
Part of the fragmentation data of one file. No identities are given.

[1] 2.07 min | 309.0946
- major, > 40 %: 309.0946

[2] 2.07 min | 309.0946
- minor, ≤ 10 %: 127.9905; 147.0663; 155.0383; 206.0452; 242.1709
- moderate, 10–40 %: 206.0061; 273.0728
- major, > 40 %: 147.0380; 155.0182; 309.0918
